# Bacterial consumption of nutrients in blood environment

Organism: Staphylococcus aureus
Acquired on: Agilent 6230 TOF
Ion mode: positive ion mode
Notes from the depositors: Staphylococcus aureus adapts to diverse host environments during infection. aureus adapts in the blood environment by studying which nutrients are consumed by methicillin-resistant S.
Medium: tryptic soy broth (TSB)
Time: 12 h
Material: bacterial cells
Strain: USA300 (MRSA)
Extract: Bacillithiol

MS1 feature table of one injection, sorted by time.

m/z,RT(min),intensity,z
598.140,11.83,7.0e3,-
705.278,11.83,6.6e3,-
496.218,11.85,3.0e4,-
526.095,11.85,7.0e3,-
524.094,11.85,7.0e3,-
445.250,11.87,3.1e4,1
408.651,11.87,2.4e4,-
273.223,11.87,2.3e4,-
431.233,11.87,2.0e4,1
605.185,11.87,2.0e4,-
416.073,11.87,1.7e4,-
797.278,11.87,1.7e4,-
595.160,11.87,1.4e4,-
453.217,11.87,1.4e4,-
397.225,11.87,1.1e4,-
305.225,11.87,1.0e4,-
429.327,11.87,8.5e3,-
673.173,11.87,7.9e3,-
775.298,11.87,6.5e3,-
511.416,11.87,6.2e3,-
717.349,11.87,5.8e3,-
109.522,11.87,5.8e3,-
321.142,11.87,5.7e3,-
338.058,11.88,4.0e4,-
196.109,11.88,3.3e4,-
219.091,11.88,1.6e4,-
206.063,11.88,1.2e4,-
340.056,11.88,1.2e4,-
210.200,11.90,2.3e4,-
326.093,11.90,1.2e4,-
295.214,11.90,7.8e3,-
288.218,11.90,5.9e3,-
91.505,11.92,4.6e4,-
226.018,11.92,4.5e4,-
132.533,11.92,4.1e4,-
184.989,11.92,3.8e4,-
184.078,11.92,2.4e4,-
206.579,11.92,2.2e4,-
177.557,11.92,2.1e4,-
228.013,11.92,1.9e4,-
307.213,11.92,1.8e4,2
169.568,11.92,1.6e4,-
189.078,11.92,1.2e4,-
112.520,11.92,1.0e4,-
143.961,11.92,8.7e3,-
342.072,11.92,8.5e3,-
534.164,11.92,8.0e3,-
580.308,11.92,7.3e3,-
202.005,11.92,7.1e3,-
209.562,11.92,7.1e3,-
604.420,11.92,6.6e3,-
120.069,11.93,4.5e4,-
111.561,11.93,4.1e4,-
112.058,11.93,3.0e4,-
99.554,11.93,2.8e4,-
91.048,11.93,2.8e4,-
84.036,11.93,2.7e4,-
83.997,11.93,2.5e4,-
120.568,11.93,2.4e4,-
111.521,11.93,2.2e4,-
75.529,11.93,2.2e4,-
91.545,11.93,2.2e4,-
243.034,11.93,2.0e4,-
231.114,11.93,1.9e4,-
128.575,11.93,1.9e4,-
103.056,11.93,1.7e4,-
613.410,11.93,1.7e4,1
94.049,11.93,1.7e4,-
186.985,11.93,1.6e4,-
127.027,11.93,1.5e4,-
132.073,11.93,1.4e4,-
140.580,11.93,1.4e4,-
132.571,11.93,1.4e4,-
103.552,11.93,1.4e4,-
70.033,11.93,1.3e4,-
84.994,11.93,1.2e4,-
262.101,11.93,1.2e4,-
82.540,11.93,1.1e4,-
73.532,11.93,9.6e3,-
218.108,11.93,9.4e3,-
133.034,11.93,8.2e3,-
585.378,11.93,7.9e3,-
215.989,11.93,7.6e3,-
134.573,11.93,7.3e3,-
649.390,11.93,6.8e3,-
126.064,11.93,6.5e3,-
84.536,11.93,5.9e3,-
215.116,11.93,5.5e3,-
132.133,11.95,1.9e4,-
83.038,11.95,1.6e4,-
92.027,11.95,1.3e4,-
198.073,11.95,1.1e4,-
209.083,11.95,8.5e3,-
67.020,11.95,8.2e3,-
83.521,11.95,7.6e3,-
293.188,11.95,7.5e3,-
114.558,11.95,6.1e3,-
147.074,11.97,2.7e4,-
183.614,11.97,1.0e4,-
448.260,11.97,1.0e4,-
248.096,11.97,5.5e3,-
270.109,11.97,5.5e3,-
237.213,11.98,3.4e4,-
621.378,11.98,2.0e4,1
426.246,11.98,1.5e4,-
210.994,11.98,8.2e3,-
331.009,11.98,7.1e3,-
349.187,11.98,6.9e3,-
429.173,11.98,5.5e3,-
202.050,12.00,1.8e4,-
84.960,12.00,1.7e4,-
77.008,12.00,1.4e4,-
269.037,12.00,9.9e3,-
373.252,12.00,8.0e3,-
389.141,12.00,6.8e3,-
211.126,12.00,6.2e3,-
794.326,12.00,6.2e3,-
226.098,12.02,4.6e4,2
275.087,12.02,1.3e4,-
164.579,12.02,1.2e4,-
127.031,12.02,1.1e4,-
430.254,12.02,8.5e3,-
369.255,12.02,7.0e3,-
206.067,12.02,6.7e3,-
251.231,12.02,6.7e3,-
403.210,12.02,5.7e3,-
142.089,12.02,5.6e3,-
663.456,12.02,5.6e3,-
196.107,12.03,2.9e4,-
168.055,12.03,2.2e4,-
296.167,12.03,1.7e4,-
128.572,12.03,1.6e4,-
98.013,12.03,1.3e4,-
241.033,12.03,1.2e4,-
353.129,12.03,9.8e3,-
178.129,12.03,9.4e3,-
224.018,12.03,7.0e3,-
217.043,12.03,6.7e3,-
447.182,12.03,5.5e3,-
89.507,12.05,3.2e4,-
87.029,12.05,1.4e4,-
83.047,12.05,1.4e4,-
543.370,12.05,1.2e4,-
70.030,12.05,9.9e3,-
129.555,12.05,9.8e3,-
350.323,12.05,9.2e3,-
189.083,12.05,8.5e3,-
199.130,12.05,7.9e3,-
300.119,12.05,7.8e3,-
431.174,12.05,7.7e3,-
75.994,12.05,5.5e3,-
136.567,12.07,4.1e4,-
441.339,12.07,3.8e4,1
260.094,12.07,3.1e4,-
197.076,12.07,3.1e4,-
184.033,12.07,3.1e4,-
100.018,12.07,2.4e4,-
281.239,12.07,2.2e4,-
160.080,12.07,1.3e4,-
272.193,12.07,1.1e4,-
322.205,12.07,1.0e4,-
200.004,12.07,9.9e3,-
182.990,12.07,9.4e3,-
130.534,12.07,9.2e3,-
579.350,12.07,7.6e3,-
260.171,12.07,7.3e3,-
100.533,12.07,6.8e3,-
213.058,12.07,6.4e3,-
231.005,12.07,5.7e3,-
297.068,12.07,5.6e3,-
431.233,12.07,5.5e3,-
221.175,12.08,4.9e4,2
78.524,12.08,3.3e4,-
225.060,12.08,3.2e4,-
247.093,12.08,3.1e4,-
177.095,12.08,2.5e4,2
168.586,12.08,2.3e4,-
118.528,12.08,2.3e4,-
70.997,12.08,1.9e4,-
230.075,12.08,1.8e4,-
244.097,12.08,1.6e4,-
477.315,12.08,1.6e4,-
109.041,12.08,1.4e4,-
142.565,12.08,1.4e4,-
116.057,12.08,1.4e4,-
317.135,12.08,1.4e4,-
115.041,12.08,1.3e4,-
323.323,12.08,1.1e4,-
624.328,12.08,9.7e3,-
158.578,12.08,9.2e3,-
102.034,12.08,9.1e3,-
289.107,12.08,7.8e3,-
479.309,12.08,7.2e3,-
250.183,12.08,7.0e3,-
141.563,12.08,6.5e3,-
172.028,12.08,5.8e3,-
190.147,12.10,2.1e4,-
406.337,12.10,1.7e4,1
82.997,12.10,1.4e4,-
171.587,12.10,1.4e4,-
80.015,12.10,1.3e4,-
144.066,12.10,1.0e4,-
71.952,12.10,9.7e3,-
335.103,12.10,9.6e3,-
258.056,12.10,7.9e3,-
360.330,12.10,7.9e3,-
430.168,12.10,7.9e3,-
415.049,12.10,7.2e3,-
376.128,12.10,5.8e3,-
106.533,12.10,5.8e3,-
151.572,12.10,5.7e3,-
304.276,12.10,5.5e3,-
115.120,12.12,3.5e4,-
147.074,12.12,2.9e4,-
95.075,12.12,2.7e4,-
267.222,12.12,1.7e4,-
185.603,12.12,1.5e4,-
115.588,12.12,1.4e4,-
116.060,12.12,1.2e4,-
227.109,12.12,1.0e4,-
135.599,12.12,8.6e3,-
393.143,12.12,8.6e3,-
747.385,12.12,6.3e3,-
61.991,12.12,5.9e3,-
241.208,12.13,3.2e4,-
175.145,12.13,1.3e4,-
156.072,12.13,1.3e4,-
385.305,12.13,1.2e4,-
150.071,12.13,1.1e4,-
135.557,12.13,1.1e4,-
643.421,12.13,1.0e4,1
305.163,12.13,1.0e4,-
266.182,12.13,7.8e3,-
355.228,12.13,7.5e3,-
711.407,12.13,7.4e3,-
81.521,12.13,7.2e3,-
197.579,12.13,6.1e3,-
223.198,12.15,4.0e4,-
265.184,12.15,3.3e4,-
217.591,12.15,1.9e4,-
349.184,12.15,6.6e3,-
224.191,12.17,1.0e4,-
218.161,12.17,6.7e3,-
170.096,12.18,4.2e4,-
621.379,12.18,2.4e4,1
132.129,12.18,1.7e4,-
629.403,12.18,1.0e4,-
541.249,12.18,7.9e3,-
339.214,12.18,7.1e3,-
195.124,12.18,6.0e3,-
213.116,12.18,5.8e3,-
315.208,12.18,5.5e3,-
635.371,12.20,2.4e4,1
223.631,12.20,8.5e3,-
170.163,12.20,8.3e3,-
487.364,12.20,7.2e3,-
79.024,12.20,6.1e3,-
296.126,12.22,1.7e4,-
163.004,12.22,1.0e4,-
264.197,12.22,6.4e3,-
350.332,12.23,9.5e3,-
513.252,12.23,8.4e3,-
158.157,12.23,8.4e3,-
252.210,12.23,8.3e3,-
441.338,12.25,3.4e4,-
229.170,12.25,2.6e4,-
399.310,12.25,2.4e4,1
278.217,12.25,2.0e4,-
509.263,12.25,1.9e4,1
221.175,12.25,1.7e4,2
569.311,12.25,8.6e3,-
527.280,12.25,7.9e3,-
627.354,12.25,6.5e3,-
619.431,12.25,6.4e3,-
197.035,12.25,5.5e3,-
101.581,12.27,1.7e4,-
130.603,12.27,1.5e4,-
235.168,12.27,1.1e4,-
103.082,12.27,1.0e4,-
51.058,12.27,9.3e3,-
217.160,12.27,7.9e3,-
224.134,12.27,5.8e3,-
201.164,12.28,2.2e4,-
543.369,12.28,1.4e4,1
482.399,12.28,7.7e3,-
319.242,12.28,7.3e3,-
253.203,12.28,6.4e3,-
272.194,12.28,6.1e3,-
157.171,12.30,1.1e4,-
142.094,12.30,7.1e3,-
71.571,12.30,7.0e3,-
94.055,12.30,6.7e3,-
227.113,12.32,7.7e3,-
231.175,12.32,7.7e3,-
349.189,12.32,7.0e3,-
206.170,12.33,4.0e4,1
267.192,12.33,1.7e4,-
230.155,12.33,1.0e4,-
320.252,12.33,7.8e3,-
142.098,12.33,7.5e3,-
331.232,12.33,6.1e3,-
330.236,12.35,1.4e4,-
237.212,12.35,1.0e4,-
369.255,12.35,6.6e3,-
253.206,12.35,6.1e3,-
243.188,12.37,4.8e4,2
216.176,12.37,1.6e4,-
190.159,12.37,1.1e4,-
134.086,12.37,8.1e3,-
178.132,12.37,6.0e3,-
521.342,12.38,4.1e4,1
485.364,12.38,2.7e4,-
221.156,12.38,2.0e4,-
258.188,12.38,1.7e4,-
535.356,12.38,1.3e4,-
499.379,12.38,8.1e3,-
369.249,12.38,7.0e3,-
249.213,12.40,3.2e4,-
250.199,12.40,2.6e4,2
159.151,12.40,9.0e3,-
245.182,12.40,8.0e3,-
629.404,12.40,6.9e3,-
276.204,12.40,5.6e3,-
263.182,12.42,1.5e4,-
191.145,12.42,8.3e3,-
714.417,12.42,5.5e3,-
240.172,12.43,1.8e4,-
145.135,12.43,1.7e4,-
365.222,12.43,1.4e4,-
213.119,12.43,6.4e3,-
370.235,12.43,5.6e3,-
172.146,12.45,1.5e4,-
187.158,12.45,8.0e3,-
244.100,12.45,6.4e3,-
227.118,12.45,6.0e3,-
87.091,12.47,3.0e4,-
89.105,12.47,3.0e4,-
299.237,12.47,1.5e4,-
728.435,12.47,8.6e3,-
450.281,12.47,6.4e3,-
228.178,12.48,2.4e4,-
162.149,12.48,1.4e4,-
322.188,12.48,1.0e4,-
388.247,12.48,7.0e3,-
411.329,12.50,1.1e4,-
409.252,12.50,1.1e4,1
818.363,12.52,6.7e3,-
412.332,12.52,5.8e3,-
381.044,12.52,5.7e3,-
281.204,12.53,1.8e4,-
295.217,12.53,1.6e4,-
176.146,12.53,7.5e3,-
401.305,12.53,6.0e3,-
359.296,12.55,8.8e3,-
313.229,12.57,7.7e3,-
360.326,12.57,6.8e3,-
436.260,12.57,5.7e3,-
109.080,12.58,6.9e3,-
246.185,12.58,6.9e3,-
343.245,12.58,6.6e3,-
225.132,12.60,1.8e4,-
277.207,12.60,1.3e4,-
127.121,12.60,1.2e4,-
499.380,12.60,1.1e4,1
243.692,12.60,6.2e3,-
523.337,12.60,5.9e3,-
220.111,12.62,3.2e4,-
249.213,12.62,1.9e4,-
199.136,12.62,9.5e3,-
273.145,12.62,7.8e3,-
394.251,12.62,7.7e3,-
340.250,12.62,7.2e3,-
196.144,12.62,7.2e3,-
292.256,12.63,2.0e4,-
373.253,12.63,1.4e4,-
183.094,12.63,1.3e4,-
275.204,12.63,1.1e4,-
254.192,12.63,6.2e3,-
157.133,12.63,6.1e3,-
287.215,12.65,3.6e4,1
211.162,12.65,1.0e4,-
426.285,12.65,5.6e3,-
269.203,12.67,3.3e4,-
94.592,12.67,2.7e4,-
185.179,12.67,2.2e4,-
309.198,12.67,6.7e3,-
215.191,12.68,3.1e4,-
432.269,12.68,1.6e4,1
339.212,12.68,1.4e4,-
128.115,12.68,1.3e4,-
222.163,12.68,1.3e4,-
226.193,12.68,1.1e4,-
614.404,12.68,6.8e3,-
259.216,12.68,6.8e3,-
291.188,12.68,6.7e3,-
347.237,12.68,6.4e3,-
653.334,12.68,5.7e3,-
438.278,12.70,1.2e4,-
324.103,12.72,3.8e4,1
212.180,12.72,3.2e4,-
